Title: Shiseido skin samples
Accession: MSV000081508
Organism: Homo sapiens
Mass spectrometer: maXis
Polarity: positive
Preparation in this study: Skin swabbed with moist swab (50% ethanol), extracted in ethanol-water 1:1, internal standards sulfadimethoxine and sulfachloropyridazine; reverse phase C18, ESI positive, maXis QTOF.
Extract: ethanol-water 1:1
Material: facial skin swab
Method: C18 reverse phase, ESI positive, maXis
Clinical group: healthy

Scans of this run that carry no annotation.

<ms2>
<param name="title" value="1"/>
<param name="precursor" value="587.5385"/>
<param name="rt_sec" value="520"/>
<peaks>
  <ion mz="162.909" intensity="1.00"/>
  <ion mz="281.147" intensity="0.81"/>
  <ion mz="347.329" intensity="0.75"/>
  <ion mz="353.954" intensity="0.75"/>
  <ion mz="585.467" intensity="0.73"/>
  <ion mz="451.366" intensity="0.72"/>
  <ion mz="184.886" intensity="0.67"/>
  <ion mz="310.996" intensity="0.64"/>
  <ion mz="585.425" intensity="0.64"/>
  <ion mz="427.186" intensity="0.63"/>
  <ion mz="518.421" intensity="0.59"/>
  <ion mz="584.432" intensity="0.53"/>
  <ion mz="540.417" intensity="0.52"/>
  <ion mz="534.457" intensity="0.49"/>
  <ion mz="405.029" intensity="0.41"/>
</peaks>
</ms2>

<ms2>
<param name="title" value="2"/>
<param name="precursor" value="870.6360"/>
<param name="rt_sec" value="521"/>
<peaks>
  <ion mz="227.198" intensity="1.00"/>
  <ion mz="870.647" intensity="0.74"/>
  <ion mz="271.231" intensity="0.13"/>
  <ion mz="853.613" intensity="0.08"/>
  <ion mz="787.048" intensity="0.07"/>
  <ion mz="245.120" intensity="0.07"/>
  <ion mz="199.168" intensity="0.07"/>
  <ion mz="675.424" intensity="0.07"/>
  <ion mz="228.204" intensity="0.07"/>
  <ion mz="177.113" intensity="0.06"/>
  <ion mz="115.077" intensity="0.06"/>
  <ion mz="171.140" intensity="0.06"/>
  <ion mz="629.086" intensity="0.06"/>
  <ion mz="868.300" intensity="0.05"/>
  <ion mz="869.081" intensity="0.05"/>
  <ion mz="89.057" intensity="0.05"/>
  <ion mz="229.224" intensity="0.05"/>
  <ion mz="868.481" intensity="0.05"/>
  <ion mz="338.104" intensity="0.05"/>
  <ion mz="854.946" intensity="0.05"/>
  <ion mz="868.646" intensity="0.05"/>
  <ion mz="745.444" intensity="0.05"/>
  <ion mz="678.872" intensity="0.05"/>
  <ion mz="854.640" intensity="0.05"/>
  <ion mz="519.411" intensity="0.04"/>
  <ion mz="233.172" intensity="0.04"/>
  <ion mz="763.506" intensity="0.04"/>
  <ion mz="855.647" intensity="0.04"/>
</peaks>
</ms2>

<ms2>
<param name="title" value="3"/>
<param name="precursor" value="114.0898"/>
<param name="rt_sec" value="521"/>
<peaks>
  <ion mz="114.089" intensity="1.00"/>
  <ion mz="113.075" intensity="0.21"/>
  <ion mz="114.054" intensity="0.15"/>
</peaks>
</ms2>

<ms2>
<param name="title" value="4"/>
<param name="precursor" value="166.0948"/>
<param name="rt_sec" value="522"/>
<peaks>
  <ion mz="166.096" intensity="1.00"/>
  <ion mz="125.078" intensity="0.15"/>
  <ion mz="124.089" intensity="0.15"/>
  <ion mz="139.083" intensity="0.12"/>
  <ion mz="122.068" intensity="0.12"/>
</peaks>
</ms2>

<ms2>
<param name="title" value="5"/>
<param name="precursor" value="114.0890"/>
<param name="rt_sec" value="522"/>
<peaks>
  <ion mz="96.081" intensity="1.00"/>
</peaks>
</ms2>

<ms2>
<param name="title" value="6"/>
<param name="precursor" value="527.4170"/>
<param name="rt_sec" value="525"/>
<peaks>
  <ion mz="208.912" intensity="1.00"/>
  <ion mz="190.903" intensity="0.79"/>
  <ion mz="525.407" intensity="0.75"/>
  <ion mz="344.771" intensity="0.57"/>
  <ion mz="285.810" intensity="0.54"/>
  <ion mz="191.897" intensity="0.49"/>
  <ion mz="488.073" intensity="0.41"/>
  <ion mz="462.782" intensity="0.39"/>
  <ion mz="357.062" intensity="0.37"/>
  <ion mz="447.401" intensity="0.37"/>
  <ion mz="332.230" intensity="0.37"/>
  <ion mz="456.214" intensity="0.15"/>
  <ion mz="524.538" intensity="0.15"/>
  <ion mz="358.805" intensity="0.11"/>
</peaks>
</ms2>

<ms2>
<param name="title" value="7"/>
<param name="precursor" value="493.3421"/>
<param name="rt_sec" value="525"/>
<peaks>
  <ion mz="493.347" intensity="1.00"/>
  <ion mz="327.255" intensity="0.36"/>
  <ion mz="329.261" intensity="0.08"/>
  <ion mz="282.824" intensity="0.07"/>
  <ion mz="350.238" intensity="0.07"/>
  <ion mz="399.891" intensity="0.07"/>
  <ion mz="354.815" intensity="0.06"/>
  <ion mz="436.723" intensity="0.06"/>
  <ion mz="336.805" intensity="0.06"/>
  <ion mz="224.909" intensity="0.05"/>
  <ion mz="315.940" intensity="0.05"/>
  <ion mz="328.260" intensity="0.05"/>
  <ion mz="357.191" intensity="0.04"/>
  <ion mz="471.763" intensity="0.04"/>
  <ion mz="413.414" intensity="0.04"/>
  <ion mz="491.359" intensity="0.04"/>
  <ion mz="326.057" intensity="0.03"/>
  <ion mz="284.829" intensity="0.03"/>
  <ion mz="158.962" intensity="0.03"/>
</peaks>
</ms2>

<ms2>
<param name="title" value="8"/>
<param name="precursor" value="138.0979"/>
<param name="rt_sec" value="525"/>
<peaks>
  <ion mz="109.078" intensity="1.00"/>
</peaks>
</ms2>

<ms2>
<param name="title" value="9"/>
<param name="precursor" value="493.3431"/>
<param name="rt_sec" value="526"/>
<peaks>
  <ion mz="190.899" intensity="1.00"/>
  <ion mz="327.253" intensity="0.93"/>
  <ion mz="253.047" intensity="0.57"/>
  <ion mz="320.858" intensity="0.56"/>
  <ion mz="419.853" intensity="0.49"/>
  <ion mz="452.729" intensity="0.48"/>
  <ion mz="249.178" intensity="0.44"/>
  <ion mz="465.355" intensity="0.36"/>
  <ion mz="242.853" intensity="0.34"/>
  <ion mz="380.770" intensity="0.09"/>
</peaks>
</ms2>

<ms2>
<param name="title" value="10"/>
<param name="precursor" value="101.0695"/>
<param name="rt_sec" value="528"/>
<peaks>
  <ion mz="101.070" intensity="1.00"/>
  <ion mz="101.111" intensity="0.06"/>
</peaks>
</ms2>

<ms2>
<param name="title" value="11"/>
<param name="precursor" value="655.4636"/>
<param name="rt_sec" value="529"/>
<peaks>
  <ion mz="281.856" intensity="1.00"/>
  <ion mz="339.047" intensity="0.98"/>
  <ion mz="653.650" intensity="0.87"/>
  <ion mz="117.091" intensity="0.82"/>
  <ion mz="421.042" intensity="0.74"/>
  <ion mz="544.694" intensity="0.72"/>
  <ion mz="309.275" intensity="0.70"/>
  <ion mz="589.413" intensity="0.70"/>
  <ion mz="312.291" intensity="0.69"/>
  <ion mz="283.178" intensity="0.68"/>
  <ion mz="377.715" intensity="0.65"/>
  <ion mz="617.418" intensity="0.62"/>
  <ion mz="265.256" intensity="0.57"/>
  <ion mz="653.540" intensity="0.57"/>
  <ion mz="652.493" intensity="0.52"/>
  <ion mz="238.020" intensity="0.51"/>
  <ion mz="393.163" intensity="0.49"/>
  <ion mz="424.758" intensity="0.46"/>
  <ion mz="613.353" intensity="0.44"/>
  <ion mz="369.246" intensity="0.43"/>
  <ion mz="451.881" intensity="0.43"/>
  <ion mz="282.271" intensity="0.40"/>
  <ion mz="637.506" intensity="0.38"/>
  <ion mz="481.258" intensity="0.34"/>
  <ion mz="608.435" intensity="0.28"/>
  <ion mz="652.854" intensity="0.27"/>
  <ion mz="179.217" intensity="0.19"/>
</peaks>
</ms2>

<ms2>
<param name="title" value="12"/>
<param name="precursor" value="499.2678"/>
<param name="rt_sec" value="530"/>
<peaks>
  <ion mz="183.171" intensity="1.00"/>
  <ion mz="184.886" intensity="0.82"/>
  <ion mz="284.813" intensity="0.79"/>
  <ion mz="367.163" intensity="0.75"/>
  <ion mz="291.143" intensity="0.64"/>
  <ion mz="361.336" intensity="0.62"/>
  <ion mz="282.275" intensity="0.56"/>
  <ion mz="370.780" intensity="0.45"/>
  <ion mz="496.968" intensity="0.45"/>
  <ion mz="497.335" intensity="0.39"/>
</peaks>
</ms2>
